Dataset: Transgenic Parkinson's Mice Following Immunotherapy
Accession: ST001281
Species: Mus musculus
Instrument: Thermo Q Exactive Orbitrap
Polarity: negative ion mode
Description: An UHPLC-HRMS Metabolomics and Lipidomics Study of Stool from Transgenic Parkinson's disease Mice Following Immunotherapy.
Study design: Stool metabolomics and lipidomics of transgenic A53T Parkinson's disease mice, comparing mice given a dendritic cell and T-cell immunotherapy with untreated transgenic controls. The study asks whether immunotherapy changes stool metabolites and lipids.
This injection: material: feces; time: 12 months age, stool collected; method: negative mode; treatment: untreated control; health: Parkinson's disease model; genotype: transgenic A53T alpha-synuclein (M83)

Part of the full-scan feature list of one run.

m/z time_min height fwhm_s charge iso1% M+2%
248.921 8.42 3.9e4 2 - - -
384.860 8.42 3.4e4 4 - - -
385.005 8.42 1.9e4 3 - - -
521.019 8.42 1.5e4 3 - - -
226.969 8.43 2.1e4 18 - - -
248.939 8.44 2.7e4 14 - - -
384.895 8.44 2.1e4 27 - - -
773.501 8.44 2.0e4 6 1 48 -
798.818 8.44 2.0e4 43 - - -
505.012 8.46 1.3e4 18 - - -
384.984 8.46 1.3e4 2 - - -
691.420 8.47 1.6e4 6 - - -
212.921 8.47 1.5e4 6 - - -
1078.786 8.47 1.4e4 6 - - -
1158.738 8.48 2.0e4 5 - - -
709.365 8.48 1.8e4 14 - - -
934.788 8.48 1.7e4 27 - - -
1608.710 8.48 1.4e4 7 - - -
643.852 8.48 1.7e4 8 - - -
514.853 8.48 1.3e4 8 - - -
741.864 8.49 3.4e4 178 - - -
310.902 8.49 1.6e4 9 - - -
520.835 8.49 1.5e4 2 - - -
212.900 8.50 1.7e4 10 - - -
436.878 8.50 1.4e4 4 - - -
834.773 8.50 1.4e4 6 - - -
912.792 8.50 1.3e4 5 - - -
520.943 8.50 6.6e4 11 - - -
731.533 8.50 4.2e4 6 1 45 -
789.548 8.50 2.6e4 6 - - -
906.841 8.50 2.5e4 8 - - -
743.543 8.50 2.3e4 8 - - -
717.528 8.50 1.8e4 7 - - -
452.850 8.50 1.6e4 27 - - -
588.826 8.50 1.6e4 27 - - -
540.904 8.50 1.4e4 9 - - -
892.855 8.50 1.3e4 3 - - -
658.144 8.50 1.3e4 7 - - -
715.848 8.50 1.3e4 3 - - -
1059.798 8.51 5.6e4 24 - - -
640.913 8.51 4.9e4 11 - - -
771.869 8.51 3.2e4 7 - - -
792.785 8.51 2.2e4 11 - - -
659.892 8.51 2.2e4 9 - - -
988.794 8.51 2.1e4 25 - - -
799.521 8.51 1.6e4 5 - - -
712.839 8.51 1.4e4 5 - - -
866.794 8.51 1.3e4 6 - - -
460.918 8.51 4.3e4 23 - - -
249.006 8.51 2.8e4 5 - - -
521.047 8.51 2.7e4 2 - - -
385.023 8.51 2.5e4 3 - - -
831.597 8.51 2.1e4 15 - - -
828.832 8.51 2.0e4 25 - - -
1716.044 8.51 1.6e4 4 - - -
877.838 8.51 1.6e4 25 - - -
429.860 8.51 1.5e4 14 - - -
851.823 8.51 1.5e4 11 - - -
599.520 8.51 1.4e4 4 - - -
594.505 8.51 1.3e4 3 - - -
602.849 8.51 1.3e4 3 - - -
788.546 8.52 6.0e4 7 - - -
742.541 8.52 4.8e4 8 - - -
248.918 8.52 3.6e4 7 - - -
384.854 8.52 3.5e4 10 - - -
520.781 8.52 3.2e4 8 - - -
605.849 8.52 2.3e4 8 - - -
671.839 8.52 2.2e4 6 - - -
520.847 8.52 2.0e4 19 - - -
734.830 8.52 1.7e4 29 - - -
805.817 8.52 1.6e4 11 - - -
672.835 8.52 1.6e4 6 - - -
698.035 8.52 1.5e4 21 - - -
683.175 8.52 1.4e4 9 - - -
248.850 8.52 1.3e4 5 - - -
535.520 8.53 5.9e4 6 1 36 -
697.510 8.53 2.4e4 6 - - -
885.510 8.53 2.3e4 6 - - -
384.826 8.53 1.9e4 14 - - -
809.842 8.53 1.6e4 22 - - -
644.129 8.53 1.5e4 6 - - -
696.100 8.53 1.3e4 24 - - -
249.000 8.53 4.2e4 5 - - -
662.846 8.53 3.8e4 11 1 42 -
385.013 8.53 3.5e4 5 - - -
598.517 8.53 3.3e4 5 - - -
521.032 8.53 3.1e4 3 - - -
656.839 8.53 2.9e4 31 - - -
792.937 8.53 2.4e4 75 - - -
678.832 8.53 2.1e4 8 - - -
814.806 8.53 1.8e4 6 - - -
772.866 8.53 1.7e4 6 - - -
463.843 8.53 1.5e4 7 - - -
703.879 8.53 1.5e4 43 - - -
1021.484 8.53 1.4e4 3 - - -
757.548 8.53 1.3e4 3 - - -
1054.783 8.53 1.3e4 3 - - -
716.525 8.54 3.4e4 7 - - -
1202.791 8.54 1.6e4 13 - - -
697.094 8.54 1.4e4 9 - - -
1066.817 8.55 2.5e4 35 - - -
376.069 8.55 1.9e4 76 - - -
231.885 8.55 1.5e4 29 - - -
733.828 8.55 1.5e4 9 - - -
434.933 8.55 1.3e4 29 - - -
248.924 8.55 3.1e4 4 - - -
384.865 8.55 3.0e4 2 - - -
248.994 8.55 2.5e4 7 - - -
385.000 8.55 2.1e4 2 - - -
521.013 8.55 1.9e4 4 - - -
766.541 8.55 1.7e4 5 - - -
455.848 8.55 1.4e4 29 - - -
1337.766 8.56 2.6e4 33 - - -
248.932 8.56 1.4e4 4 - - -
453.851 8.57 1.3e4 6 - - -
277.821 8.57 1.3e4 4 - - -
248.850 8.57 1.3e4 4 - - -
908.779 8.59 1.4e4 7 - - -
212.922 8.59 1.4e4 8 - - -
775.551 8.59 1.7e4 6 - - -
801.567 8.59 1.5e4 5 - - -
802.600 8.61 1.8e4 6 - - -
1252.727 8.63 1.4e4 6 - - -
443.898 8.63 1.3e4 4 - - -
1124.769 8.63 1.3e4 3 - - -
636.043 8.63 1.3e4 6 - - -
384.976 8.64 2.2e4 16 - - -
715.848 8.64 1.3e4 15 - - -
249.001 8.65 5.6e4 15 - - -
838.851 8.65 3.0e4 19 - - -
567.903 8.65 2.8e4 59 - - -
363.943 8.65 2.0e4 8 - - -
862.582 8.65 1.8e4 6 - - -
382.912 8.65 1.7e4 11 - - -
298.957 8.65 1.6e4 104 - - -
848.815 8.65 1.5e4 20 - - -
814.807 8.66 1.9e4 6 - - -
934.787 8.66 1.8e4 13 - - -
1126.782 8.66 1.7e4 44 - - -
787.056 8.66 1.6e4 11 - - -
806.840 8.66 1.3e4 5 - - -
892.855 8.66 1.3e4 3 - - -
810.808 8.67 5.0e4 7 - - -
958.791 8.67 4.8e4 22 - - -
1080.785 8.67 4.8e4 118 - - -
734.791 8.67 4.7e4 9 - - -
500.913 8.67 4.3e4 11 - - -
526.868 8.67 3.5e4 25 - - -
952.772 8.67 2.9e4 31 - - -
812.808 8.67 2.5e4 7 - - -
368.910 8.67 2.1e4 16 - - -
613.517 8.67 2.0e4 6 - - -
1331.747 8.67 1.7e4 23 - - -
765.015 8.67 1.6e4 2 - - -
974.826 8.67 1.6e4 47 - - -
569.048 8.67 1.5e4 7 - - -
1210.745 8.67 1.5e4 15 - - -
316.874 8.67 1.5e4 8 - - -
1236.755 8.67 1.4e4 4 - - -
630.113 8.67 1.4e4 9 - - -
597.820 8.67 1.3e4 11 - - -
710.504 8.67 6.4e4 7 - - -
656.828 8.67 5.0e4 247 - - -
736.790 8.67 3.0e4 7 - - -
1060.799 8.67 1.6e4 28 - - -
1078.788 8.67 1.5e4 6 - - -
680.087 8.67 1.5e4 39 - - -
777.035 8.67 1.5e4 19 - - -
514.854 8.67 1.4e4 9 - - -
667.848 8.67 1.4e4 4 - - -
499.918 8.68 6.5e4 21 - - -
398.886 8.68 5.9e4 7 - - -
248.926 8.68 3.3e4 3 - - -
636.890 8.68 2.3e4 10 - - -
805.817 8.68 2.3e4 7 - - -
204.958 8.68 1.8e4 3 - - -
926.811 8.68 1.8e4 2 - - -
1167.260 8.68 1.8e4 5 1 82 96
834.773 8.68 1.5e4 3 - - -
406.881 8.68 1.3e4 3 - - -
1201.790 8.68 5.2e4 203 1 26 -
732.793 8.68 4.9e4 8 - - -
806.809 8.68 2.1e4 9 - - -
656.812 8.68 1.7e4 22 - - -
861.853 8.68 1.5e4 20 - - -
315.878 8.68 1.5e4 16 - - -
717.137 8.68 1.4e4 47 - - -
712.840 8.68 1.3e4 3 - - -
567.052 8.68 1.3e4 19 - - -
599.818 8.68 1.3e4 7 - - -
620.905 8.69 5.3e4 32 - - -
1094.765 8.69 3.7e4 27 - - -
1122.771 8.69 3.6e4 139 - - -
672.835 8.69 2.3e4 7 - - -
723.803 8.69 2.3e4 8 - - -
811.811 8.69 2.2e4 9 - - -
1188.753 8.69 2.1e4 23 - - -
772.865 8.69 2.0e4 7 - - -
690.511 8.69 2.0e4 6 - - -
602.849 8.69 1.6e4 6 - - -
783.564 8.69 1.5e4 10 - - -
942.813 8.69 1.4e4 10 - - -
590.825 8.69 1.4e4 7 - - -
597.480 8.69 1.3e4 4 - - -
654.863 8.70 6.7e4 9 - - -
788.848 8.70 5.8e4 22 - - -
1052.778 8.70 3.8e4 11 - - -
635.893 8.70 3.6e4 10 - - -
664.562 8.70 3.5e4 6 - - -
711.507 8.70 3.5e4 6 - - -
1230.741 8.70 2.6e4 25 - - -
822.815 8.70 2.6e4 28 - - -
535.865 8.70 1.8e4 20 - - -
665.459 8.70 1.8e4 5 - - -
364.938 8.70 1.7e4 9 - - -
1072.770 8.70 1.4e4 10 - - -
648.855 8.70 1.3e4 3 - - -
463.843 8.70 1.3e4 3 - - -
589.499 8.70 1.3e4 4 - - -
591.151 8.70 1.3e4 8 - - -
659.073 8.70 1.3e4 5 - - -
368.962 8.70 5.2e4 315 - - -
937.796 8.70 2.8e4 8 - - -
232.987 8.70 2.1e4 154 - - -
1100.782 8.70 1.9e4 30 - - -
658.145 8.70 1.7e4 15 - - -
248.936 8.70 1.6e4 3 - - -
390.892 8.70 1.5e4 13 - - -
436.878 8.70 1.4e4 12 - - -
1224.723 8.70 1.4e4 8 - - -
384.888 8.70 1.4e4 8 - - -
1124.768 8.70 1.3e4 5 - - -
248.850 8.70 1.3e4 2 - - -
697.094 8.70 1.3e4 10 - - -
986.796 8.71 5.2e4 200 - - -
426.923 8.71 4.0e4 64 - - -
675.530 8.71 3.1e4 9 1 40 -
1216.762 8.71 2.6e4 40 - - -
700.032 8.71 1.6e4 9 - - -
788.582 8.71 1.5e4 3 - - -
212.900 8.71 1.3e4 7 - - -
520.801 8.72 3.7e4 9 - - -
816.798 8.72 2.5e4 28 - - -
1366.715 8.72 1.8e4 10 - - -
536.861 8.72 1.4e4 20 - - -
518.803 8.72 1.4e4 10 - - -
387.943 8.72 1.3e4 20 - - -
1258.746 8.72 2.1e4 75 - - -
719.860 8.72 1.3e4 9 - - -
607.544 8.72 1.3e4 3 - - -
384.864 8.73 2.7e4 9 - - -
1132.799 8.73 2.0e4 64 - - -
226.945 8.74 1.4e4 7 - - -
248.923 8.74 3.2e4 6 - - -
227.015 8.74 1.5e4 7 - - -
384.999 8.75 2.1e4 9 - - -
521.011 8.75 1.8e4 6 - - -
384.851 8.76 2.7e4 4 - - -
715.574 8.77 6.0e4 7 1 48 -
248.997 8.78 3.4e4 4 - - -
248.927 8.78 2.4e4 13 - - -
788.624 8.78 2.2e4 6 - - -
248.936 8.78 1.3e4 3 - - -
248.986 8.78 1.5e4 17 - - -
384.984 8.78 1.3e4 13 - - -
902.620 8.80 2.8e4 6 1 53 -
385.019 8.80 2.3e4 8 - - -
384.880 8.80 1.5e4 13 - - -
212.900 8.81 1.3e4 6 - - -
844.609 8.82 6.8e4 9 1 51 19
248.993 8.82 2.2e4 5 - - -
819.597 8.82 1.3e4 10 - - -
954.651 8.83 1.3e4 4 - - -
636.043 8.83 1.3e4 31 - - -
818.594 8.84 2.7e4 8 - - -
521.042 8.84 2.2e4 8 - - -
886.665 8.85 3.6e4 7 1 65 -
700.530 8.85 5.4e4 7 1 43 -
750.546 8.85 3.6e4 7 1 50 -
502.966 8.87 1.4e4 9 - - -
595.543 8.88 4.3e4 7 - - -
1608.711 8.88 2.0e4 28 - - -
520.986 8.88 1.3e4 13 - - -
248.998 8.90 2.4e4 5 - - -
596.547 8.90 1.5e4 7 - - -
248.915 8.92 1.8e4 4 - - -
726.545 8.92 1.8e4 9 1 53 -
384.849 8.92 1.5e4 4 - - -
416.873 8.92 1.3e4 22 - - -
212.900 8.93 1.3e4 6 - - -
730.577 8.93 5.1e4 7 1 49 -
248.989 8.93 1.4e4 4 - - -
249.003 8.94 3.8e4 4 - - -
227.015 8.94 1.6e4 5 - - -
226.994 8.95 1.4e4 41 - - -
384.870 8.95 1.5e4 4 - - -
1210.746 8.95 1.3e4 4 - - -
226.969 8.96 2.1e4 44 - - -
569.049 8.97 1.4e4 45 - - -
248.921 8.98 3.3e4 8 - - -
521.009 8.98 1.6e4 7 - - -
730.541 8.99 1.7e4 10 1 60 -
775.516 8.99 1.4e4 4 - - -
248.999 9.00 4.0e4 3 - - -
212.922 9.00 1.4e4 19 - - -
636.891 9.00 1.3e4 10 - - -
812.809 9.00 1.3e4 6 - - -
756.557 9.00 2.9e4 9 1 50 -
792.800 9.00 1.8e4 17 - - -
697.094 9.00 1.5e4 22 - - -
639.128 9.00 1.3e4 3 - - -
630.114 9.01 1.4e4 30 - - -
613.096 9.02 1.5e4 29 - - -
572.927 9.02 1.4e4 14 - - -
520.975 9.03 2.1e4 28 - - -
537.886 9.03 2.1e4 63 - - -
384.976 9.03 2.0e4 35 - - -
1146.531 9.03 1.8e4 7 1 64 -
248.936 9.03 1.7e4 5 - - -
1282.505 9.03 1.7e4 6 - - -
520.835 9.03 1.5e4 5 - - -
660.142 9.03 1.5e4 19 - - -
631.042 9.03 1.3e4 10 - - -
1078.545 9.03 1.3e4 7 - - -
520.858 9.04 3.8e4 35 - - -
1010.556 9.04 3.1e4 7 1 57 -
942.568 9.04 2.6e4 7 1 52 -
792.786 9.04 2.0e4 17 - - -
617.091 9.04 1.4e4 26 - - -
611.097 9.04 1.4e4 19 - - -
520.801 9.05 3.6e4 3 - - -
384.851 9.05 2.3e4 8 - - -
678.527 9.05 1.9e4 6 1 44 -
332.936 9.05 1.3e4 10 - - -
248.932 9.06 1.7e4 11 - - -
520.824 9.06 1.4e4 6 - - -
248.917 9.06 4.7e4 4 - - -
520.781 9.06 3.9e4 8 - - -
226.942 9.06 1.7e4 15 - - -
656.701 9.06 1.6e4 5 - - -
249.007 9.06 1.6e4 8 - - -
326.188 9.06 1.5e4 30 - - -
521.053 9.06 1.5e4 2 - - -
385.026 9.06 1.4e4 2 - - -
249.001 9.07 3.7e4 13 - - -
520.847 9.07 2.4e4 12 - - -
227.014 9.08 1.6e4 13 - - -
520.986 9.08 1.5e4 11 - - -
740.083 9.08 1.3e4 5 - - -
248.997 9.09 3.1e4 5 - - -
385.006 9.09 2.7e4 5 - - -
521.021 9.09 2.6e4 5 - - -
657.075 9.09 2.1e4 18 - - -
520.753 9.09 1.4e4 4 - - -
643.852 9.10 1.3e4 30 - - -
248.928 9.11 2.2e4 5 - - -
384.873 9.11 1.8e4 4 - - -
248.922 9.14 4.5e4 7 - - -
248.993 9.14 2.9e4 10 - - -
384.998 9.14 2.4e4 12 - - -
521.009 9.14 2.2e4 12 - - -
226.948 9.14 1.6e4 6 - - -
715.848 9.14 1.3e4 23 - - -
848.648 9.14 1.8e4 7 - - -
248.986 9.14 1.7e4 11 - - -
384.984 9.14 1.6e4 11 - - -
384.856 9.15 2.4e4 8 - - -
521.044 9.16 2.0e4 6 - - -
384.826 9.16 1.6e4 3 - - -
759.564 9.21 1.8e4 7 - - -
934.788 9.21 1.4e4 28 - - -
787.056 9.21 1.3e4 22 - - -
1202.793 9.22 1.6e4 42 - - -
853.566 9.23 2.1e4 7 - - -
609.099 9.23 1.4e4 106 - - -
363.943 9.23 1.3e4 4 - - -
785.581 9.23 4.1e4 7 1 49 -
851.823 9.23 1.9e4 11 - - -
647.120 9.23 1.5e4 12 - - -
648.856 9.23 1.4e4 3 - - -
631.042 9.23 1.3e4 2 - - -
435.894 9.23 1.3e4 2 - - -
800.821 9.24 1.9e4 12 - - -
1116.754 9.24 1.7e4 40 - - -
744.556 9.24 1.5e4 3 - - -
452.850 9.24 1.5e4 23 - - -
733.829 9.24 1.3e4 10 - - -
382.912 9.24 1.3e4 11 - - -
996.824 9.24 3.6e4 169 - - -
248.936 9.24 1.5e4 11 - - -
505.012 9.24 1.4e4 32 - - -
248.974 9.25 6.7e4 11 - - -
636.890 9.25 2.5e4 9 - - -
719.859 9.25 1.8e4 7 - - -
912.791 9.25 1.7e4 35 - - -
896.819 9.25 1.6e4 69 - - -
663.849 9.25 1.5e4 8 - - -
730.822 9.25 1.5e4 6 - - -
848.816 9.25 1.4e4 10 - - -
563.551 9.26 6.3e4 6 1 39 -
